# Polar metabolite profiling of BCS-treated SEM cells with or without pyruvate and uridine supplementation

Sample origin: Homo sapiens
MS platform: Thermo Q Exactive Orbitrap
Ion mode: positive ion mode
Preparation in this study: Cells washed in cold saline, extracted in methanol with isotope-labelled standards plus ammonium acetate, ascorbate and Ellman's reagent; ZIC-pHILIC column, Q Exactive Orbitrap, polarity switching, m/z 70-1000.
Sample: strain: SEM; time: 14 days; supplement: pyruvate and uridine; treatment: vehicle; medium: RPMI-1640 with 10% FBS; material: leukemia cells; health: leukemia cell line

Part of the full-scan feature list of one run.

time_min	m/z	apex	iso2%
18.06	711.749	9.2e5	-
18.06	771.775	8.9e5	-
18.06	884.786	8.6e5	-
18.06	802.776	8.4e5	-
18.06	583.807	7.9e5	-
18.06	643.833	7.8e5	-
18.06	561.825	7.3e5	-
18.06	751.765	7.2e5	-
18.06	740.779	6.8e5	-
18.09	128.953	2.8e8	1
18.09	234.917	9.6e7	-
18.09	340.880	5.0e7	2
18.09	318.898	1.3e7	2
18.09	424.862	1.1e7	3
18.09	314.901	6.2e6	2
18.09	592.800	6.1e6	14
18.09	508.844	6.1e6	-
18.09	614.804	5.5e6	-
18.09	486.862	5.2e6	4
18.09	570.843	4.9e6	3
18.09	698.785	4.5e6	5
18.09	654.824	4.5e6	-
18.09	632.842	2.7e6	-
18.09	906.769	2.4e6	-
18.09	716.823	2.2e6	6
18.09	760.783	1.9e6	-
18.09	826.733	1.8e6	-
18.09	236.921	1.4e6	-
18.09	605.789	1.3e6	-
18.09	800.804	1.3e6	-
18.09	844.764	1.3e6	-
18.09	612.831	1.0e6	-
18.09	780.794	1.0e6	-
18.09	678.761	9.7e5	-
18.09	623.823	9.7e5	-
18.09	749.792	9.7e5	-
18.09	581.834	8.9e5	-
18.09	855.756	8.7e5	-
18.09	875.767	8.7e5	-
18.09	870.693	8.6e5	-
18.09	466.839	8.5e5	-
18.09	729.787	8.3e5	-
18.09	917.760	8.0e5	-
18.09	610.859	7.4e5	-
18.09	550.837	6.8e5	-
18.09	813.768	6.6e5	-
18.09	539.846	6.3e5	-
18.11	168.945	3.4e7	-
18.11	464.880	4.8e6	4
18.11	420.865	3.3e6	4
18.11	782.766	2.5e6	-
18.11	822.787	2.3e6	-
18.11	698.758	2.2e6	17
18.11	541.818	1.4e6	-
18.11	665.816	1.4e6	-
18.11	954.675	1.4e6	-
18.11	718.796	1.3e6	-
18.11	74.096	1.1e6	-
18.11	382.876	9.5e5	-
18.11	866.752	8.2e5	-
18.11	667.788	8.1e5	-
18.11	727.814	7.9e5	-
18.11	685.821	7.4e5	-
18.11	939.745	7.2e5	-
18.11	709.777	6.5e5	-
18.13	804.752	2.4e6	-
18.13	603.817	1.1e6	-
18.13	848.710	9.3e5	-
18.13	487.840	8.8e5	-
18.13	488.840	6.5e5	-
18.16	296.916	6.0e6	-
18.16	358.890	1.5e6	-
18.16	656.797	8.6e5	-
18.16	959.748	6.6e5	-
18.18	235.920	2.4e6	-
18.23	128.948	1.8e6	-
18.28	144.927	7.1e5	-
18.33	74.096	1.4e6	-
18.45	396.846	1.1e6	-
18.45	462.818	6.7e5	-
18.48	290.883	2.9e6	6
18.48	356.854	1.4e6	-
18.50	250.891	4.1e6	8
18.50	184.919	2.2e6	-
18.53	144.927	1.8e7	7
18.53	160.901	8.2e6	-
18.53	171.149	8.9e5	-
18.56	266.865	1.9e6	14
18.56	306.857	1.1e6	-
18.58	78.955	1.7e6	-
18.61	200.893	1.2e6	-
18.61	322.830	6.5e5	-
18.63	160.901	1.2e7	14
18.63	282.838	1.4e6	20
18.66	114.091	7.1e5	-
18.68	94.929	3.3e6	-
18.68	216.867	7.2e5	-
18.71	176.875	8.1e6	23
18.71	298.812	9.9e5	28
18.84	144.927	1.0e7	-
18.84	128.953	7.9e6	-
18.84	146.165	1.6e6	-
18.84	250.891	1.3e6	-
18.84	266.865	1.1e6	-
18.84	184.919	8.8e5	-
18.84	290.883	8.7e5	-
18.84	146.925	6.4e5	-
19.07	171.149	8.1e5	-
19.10	146.165	1.3e6	-
19.26	128.953	8.3e5	-
19.44	128.953	1.0e6	-
19.44	171.149	8.2e5	-
19.78	212.095	1.3e6	-
